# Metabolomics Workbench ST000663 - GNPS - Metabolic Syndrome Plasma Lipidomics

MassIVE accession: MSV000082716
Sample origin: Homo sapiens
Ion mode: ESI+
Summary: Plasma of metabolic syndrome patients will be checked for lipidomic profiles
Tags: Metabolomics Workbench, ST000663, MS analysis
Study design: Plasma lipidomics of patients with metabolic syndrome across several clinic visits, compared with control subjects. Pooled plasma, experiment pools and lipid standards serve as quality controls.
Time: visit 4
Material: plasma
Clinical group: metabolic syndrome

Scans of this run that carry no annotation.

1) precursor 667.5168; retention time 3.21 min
{667.5159   100% | 625.4786   2% | 607.4979   18% | 607.4135   1% | 383.2473   5% | 359.2498   2% | 341.2361   12% | 327.2214   8% | 323.2260   21% | 309.2109   21%}

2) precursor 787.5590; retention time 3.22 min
{787.5608   100% | 727.5359   52% | 667.5203   29% | 653.5032   10% | 635.4914   7% | 461.2820   5% | 443.2682   99% | 383.2487   10% | 327.2216   9% | 309.2094   19%}

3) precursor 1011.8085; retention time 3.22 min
{1011.8126   82% | 951.7883   3% | 727.5404   14% | 685.5284   5% | 667.5197   100% | 653.5038   3% | 635.4924   3% | 383.2465   2% | 327.2218   2% | 309.2112   5%}

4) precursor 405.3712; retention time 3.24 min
{388.2897   22% | 387.3572   44% | 327.2961   100% | 266.0238   36% | 205.0813   48% | 149.0236   67% | 83.0883   10% | 71.0841   9%}

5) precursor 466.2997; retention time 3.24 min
{466.2999   23% | 449.2711   24% | 431.2590   100% | 424.2388   13% | 406.2140   43% | 406.1642   9% | 323.2216   8% | 253.2433   7% | 57.0688   2%}

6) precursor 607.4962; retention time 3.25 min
{607.4984   100% | 590.4847   7% | 547.2549   13% | 431.3768   5% | 359.2500   5% | 351.3306   5% | 341.2389   68% | 323.2256   97% | 219.1788   29% | 165.0887   5%}

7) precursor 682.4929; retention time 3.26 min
{682.4917   100% | 622.4497   9% | 430.2549   15% | 416.2422   4% | 356.2083   4% | 342.1984   7% | 338.2076   8% | 337.2648   3% | 327.2895   18% | 324.1875   20%}

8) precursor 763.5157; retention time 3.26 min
{763.5167   100% | 727.5620   13% | 727.5339   27% | 653.4998   25% | 635.4881   14% | 419.2213   9% | 401.2570   11% | 383.2420   16% | 327.2253   8% | 309.2108   20%}

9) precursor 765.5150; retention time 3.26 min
{765.5147   100% | 727.5309   18% | 705.4706   28% | 667.5131   11% | 653.5068   14% | 481.2466   8% | 421.3628   26% | 421.1554   8% | 401.2589   9% | 309.2110   15%}

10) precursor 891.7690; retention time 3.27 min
{891.7771   67% | 831.5377   4% | 813.5146   6% | 795.4904   8% | 718.9133   4% | 625.4951   12% | 607.4914   100% | 547.4303   10% | 341.2392   48% | 323.2272   77%}

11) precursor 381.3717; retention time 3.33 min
{381.3689   48% | 364.3218   42% | 363.3576   23% | 346.1980   18% | 341.2259   18% | 321.2091   18% | 278.9650   67% | 260.9584   100% | 172.9448   36% | 150.0256   20%}

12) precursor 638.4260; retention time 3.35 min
{638.4265   100% | 636.3599   1% | 620.2587   1% | 582.2892   2% | 582.2524   6% | 393.0938   1% | 353.1918   1% | 59.0635   23%}

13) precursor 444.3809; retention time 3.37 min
{444.3764   57% | 342.2348   100% | 324.2271   92% | 310.2163   16% | 175.9113   18% | 130.9353   15% | 59.0697   3% | 59.0617   22%}

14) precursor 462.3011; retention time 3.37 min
{445.2687   23% | 445.1038   8% | 429.0976   5% | 353.2233   7% | 237.1641   100% | 209.1203   13% | 208.1273   7% | 207.1023   11% | 195.1165   7% | 135.0829   5%}

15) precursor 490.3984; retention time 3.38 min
{490.3942   100% | 473.1532   9% | 448.3386   17% | 432.3463   33% | 371.2510   10% | 237.1607   24% | 208.0947   11% | 207.0977   14% | 166.0487   28% | 100.1114   16%}

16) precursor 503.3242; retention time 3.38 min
{503.3268   19% | 485.3343   15% | 443.2585   43% | 401.2501   34% | 383.2440   53% | 341.2403   28% | 341.2289   14% | 327.2173   22% | 323.2247   100% | 309.2073   41%}

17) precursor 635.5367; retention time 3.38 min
{635.5365   100% | 617.4615   47% | 582.4241   14% | 515.2115   18% | 373.2384   17% | 373.2235   39% | 355.2110   71% | 337.1689   20% | 250.1735   13% | 59.0625   36%}

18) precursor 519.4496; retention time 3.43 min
{519.4497   53% | 510.8851   6% | 459.0677   8% | 448.3457   14% | 432.3456   100% | 413.2654   12% | 256.9648   7% | 166.0489   48% | 138.0582   9% | 88.1127   16%}

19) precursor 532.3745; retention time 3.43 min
{515.3577   58% | 418.3753   19% | 413.3148   42% | 413.2848   31% | 398.2070   25% | 371.2445   20% | 237.1621   24% | 120.0923   43% | 119.0855   70% | 88.1134   100%}

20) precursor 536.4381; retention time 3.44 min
{536.4368   93% | 519.1526   9% | 503.1190   6% | 478.3881   100% | 460.3714   24% | 442.3590   13% | 299.0628   6% | 281.0453   22% | 140.0717   9% | 59.0618   9%}

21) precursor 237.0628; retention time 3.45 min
{219.0511   16% | 195.0360   15% | 193.0996   11% | 177.0054   15% | 159.0346   13% | 158.9979   52% | 131.0888   11% | 116.9852   14% | 116.9707   20% | 98.9756   100%}

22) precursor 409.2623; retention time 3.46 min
{392.2876   45% | 367.2480   8% | 349.2457   6% | 280.1557   12% | 279.1551   17% | 168.0392   6% | 167.0334   10% | 150.0262   47% | 149.0237   100% | 71.0848   5%}

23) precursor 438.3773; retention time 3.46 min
{421.3739   30% | 421.2628   43% | 415.3019   30% | 403.3648   24% | 397.2958   47% | 317.9925   24% | 256.9635   32% | 239.1475   100% | 149.0222   36% | 133.0844   48%}

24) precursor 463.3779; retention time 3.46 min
{463.3724   61% | 446.2836   13% | 446.2635   27% | 445.3631   49% | 417.3714   14% | 399.3605   17% | 238.1680   100% | 237.1852   13% | 237.1640   53% | 209.1148   16%}

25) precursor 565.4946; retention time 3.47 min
{565.4916   66% | 478.4052   20% | 478.3790   100% | 460.3986   26% | 460.3638   7% | 223.0492   18% | 88.1144   3% | 88.1077   6%}

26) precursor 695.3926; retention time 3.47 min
{695.3903   100% | 637.3390   11% | 635.4655   3% | 635.4406   3% | 635.1578   5% | 580.5374   8% | 59.0611   3%}

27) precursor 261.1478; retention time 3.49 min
{201.0627   32% | 177.0636   8% | 160.0005   23% | 159.0264   11% | 158.9906   26% | 140.0049   21% | 138.9622   14% | 116.9858   21% | 99.9793   27% | 98.9752   100%}

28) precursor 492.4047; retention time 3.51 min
{492.4018   16% | 475.3028   61% | 419.2493   10% | 419.2288   18% | 363.1675   37% | 325.2134   3% | 307.1132   27% | 251.0482   14% | 102.1278   100% | 60.0831   3%}

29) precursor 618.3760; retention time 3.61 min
{618.3773   100% | 558.2440   5% | 531.2773   4% | 514.2399   2% | 506.1905   3% | 496.2021   5% | 391.2848   4% | 149.0269   3% | 133.0634   2% | 88.1136   43%}

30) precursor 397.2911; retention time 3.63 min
{397.2956   100% | 380.2105   17% | 285.1648   25% | 262.1540   9% | 256.9642   19% | 173.0432   36% | 155.0355   12% | 155.0270   9% | 150.0278   17% | 149.0237   30%}

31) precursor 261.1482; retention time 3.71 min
{201.0571   29% | 160.0341   29% | 160.0022   48% | 159.0370   10% | 158.9997   22% | 141.0016   21% | 116.9873   8% | 99.9793   31% | 98.9756   100% | 71.9668   4%}

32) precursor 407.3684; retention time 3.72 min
{407.3695   100% | 389.3622   3% | 371.3519   3% | 366.3311   30% | 312.3405   3% | 263.2517   4% | 224.0602   4% | 207.0314   4% | 151.1286   3% | 149.0228   3%}

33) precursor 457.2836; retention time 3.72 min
{457.2803   81% | 415.2878   11% | 397.2929   13% | 397.2669   17% | 397.2484   8% | 359.2497   13% | 355.2503   5% | 341.2351   40% | 337.2471   9% | 323.2277   100%}

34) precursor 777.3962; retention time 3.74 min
{777.3976   54% | 760.3739   88% | 704.3125   100% | 656.3139   5% | 648.2490   19% | 542.2061   9% | 486.1424   9% | 440.0921   5% | 219.1780   6% | 163.1138   8%}

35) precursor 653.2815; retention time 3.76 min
{653.2834   100% | 597.2151   29% | 555.2511   2% | 541.1570   21% | 485.1003   2% | 409.0608   6% | 385.1494   2% | 329.0953   4% | 311.0901   1% | 273.0309   1%}

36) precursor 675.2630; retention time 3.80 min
{675.2648   100% | 555.2628   4% | 555.2346   3% | 495.2244   1% | 448.9277   4% | 407.1474   5% | 407.1362   1%}

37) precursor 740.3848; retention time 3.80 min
{740.3894   100% | 382.3116   20% | 381.3010   3% | 88.1132   15%}

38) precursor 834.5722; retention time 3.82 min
{834.5748   43% | 817.5414   100% | 817.4293   5% | 761.5024   5% | 761.4723   9% | 688.3885   13% | 632.3298   8% | 576.2715   10% | 554.3610   7% | 219.1761   5%}

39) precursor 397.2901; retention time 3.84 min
{397.2942   100% | 380.2122   10% | 285.1675   28% | 274.9766   6% | 256.9624   14% | 216.9478   10% | 173.0436   37% | 155.0315   20% | 150.0267   14% | 149.0233   18%}

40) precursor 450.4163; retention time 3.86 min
{433.3884   25% | 433.3637   9% | 415.3576   41% | 415.2672   8% | 347.3169   100% | 341.0561   14% | 151.0966   20% | 133.0842   7% | 89.0599   7% | 59.0626   78%}

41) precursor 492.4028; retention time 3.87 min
{492.4054   27% | 475.2955   31% | 419.2371   16% | 363.1709   26% | 307.1112   12% | 251.0478   8% | 102.1281   100% | 60.0819   3%}

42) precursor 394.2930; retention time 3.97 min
{394.2960   81% | 377.3265   29% | 289.9854   18% | 229.9299   22% | 195.1236   31% | 169.0392   17% | 152.0315   27% | 151.0288   100% | 150.0262   80% | 149.0233   79%}

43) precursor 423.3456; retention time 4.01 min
{405.3645   20% | 405.3303   77% | 333.2850   22% | 319.0344   25% | 275.0583   28% | 257.0372   29% | 257.0158   27% | 214.9917   100% | 172.9434   25% | 149.0205   41%}

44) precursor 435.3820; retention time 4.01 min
{435.3769   100% | 418.3430   33% | 417.3702   58% | 348.3332   18% | 315.0686   10% | 312.3003   30% | 256.9650   10% | 229.0032   35% | 210.9671   11% | 168.0652   10%}

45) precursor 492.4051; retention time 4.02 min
{492.3999   36% | 475.2925   36% | 419.2341   21% | 363.1703   22% | 307.1101   12% | 251.0415   4% | 102.1286   100% | 100.1125   3% | 60.0820   2%}

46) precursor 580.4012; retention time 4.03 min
{580.3969   23% | 563.3794   91% | 563.3588   84% | 562.4990   14% | 544.4686   20% | 459.9127   6% | 443.2940   18% | 184.0740   100% | 133.0822   36% | 119.0834   56%}

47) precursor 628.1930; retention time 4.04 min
{628.1899   50% | 445.1216   29% | 429.0906   15% | 371.0990   100% | 355.0702   98% | 341.0166   16% | 285.0122   8% | 281.0490   21% | 266.9980   28% | 223.0626   24%}

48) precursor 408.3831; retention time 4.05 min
{391.2828   37% | 279.1587   9% | 261.1477   3% | 167.0339   14% | 149.0235   100% | 113.1327   3% | 71.0873   3% | 57.0723   2%}

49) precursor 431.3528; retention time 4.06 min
{431.3497   100% | 298.2820   74% | 297.2791   28% | 207.1001   6% | 203.1081   7% | 193.0858   5% | 175.1549   13% | 174.1480   14% | 167.0685   30% | 151.0745   13%}

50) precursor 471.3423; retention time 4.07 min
{471.3430   100% | 453.3744   5% | 453.3549   6% | 453.3369   3% | 453.3203   5% | 418.3273   6% | 413.2722   46% | 409.0333   2% | 187.0354   28%}

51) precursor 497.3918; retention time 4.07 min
{456.3558   23% | 453.2527   46% | 402.3546   22% | 332.9295   49% | 284.1744   64% | 256.9682   35% | 156.0670   13% | 88.1135   30% | 59.0721   14% | 59.0627   100%}

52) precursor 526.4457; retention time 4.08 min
{526.4394   100% | 509.4012   10% | 509.3682   3% | 508.4017   3% | 491.3670   2% | 327.1994   15% | 177.1160   2% | 136.0611   5% | 133.0856   3% | 88.1133   37%}

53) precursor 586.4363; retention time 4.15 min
{569.3801   100% | 568.4337   74% | 466.3636   47% | 413.2729   60% | 379.9192   42% | 235.1512   38% | 196.1013   35% | 195.0373   65% | 133.0787   29% | 119.0841   38%}

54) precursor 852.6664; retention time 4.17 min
{852.6655   18% | 462.3936   100% | 461.3475   4% | 445.3581   4% | 444.3827   73% | 427.3508   9% | 415.3663   3% | 414.2629   3% | 203.1041   3% | 166.0858   3%}

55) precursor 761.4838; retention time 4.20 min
{761.4833   100% | 744.4602   12% | 688.3913   3% | 219.1741   85% | 203.1428   2% | 179.1061   4%}

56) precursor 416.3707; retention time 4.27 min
{416.3763   52% | 399.2481   100% | 398.2922   4% | 319.2772   8% | 302.1642   4% | 299.1737   11% | 299.1531   31% | 199.0688   9% | 173.0897   6% | 151.0948   11%}

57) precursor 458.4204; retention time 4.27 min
{441.3326   12% | 440.3503   8% | 416.3025   61% | 398.2933   89% | 397.2986   24% | 286.1751   22% | 174.0501   8% | 173.0433   13% | 155.0304   12% | 88.1134   100%}

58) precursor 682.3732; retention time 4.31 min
{665.3436   100% | 531.2747   21% | 441.1913   13% | 429.1927   12% | 411.1812   20% | 307.1165   14% | 279.1205   11% | 237.1650   24% | 133.0656   17% | 119.0850   19%}

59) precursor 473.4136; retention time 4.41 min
{455.4012   52% | 444.3859   9% | 426.3734   6% | 416.3864   10% | 414.2734   4% | 414.2552   4% | 413.2672   100% | 324.9740   4% | 189.1002   10% | 59.0639   7%}

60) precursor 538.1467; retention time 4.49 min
{538.1529   42% | 521.1154   33% | 503.0981   13% | 299.0588   34% | 297.0784   10% | 281.0500   89% | 225.0426   35% | 223.0628   100% | 209.0111   11% | 207.0328   56%}
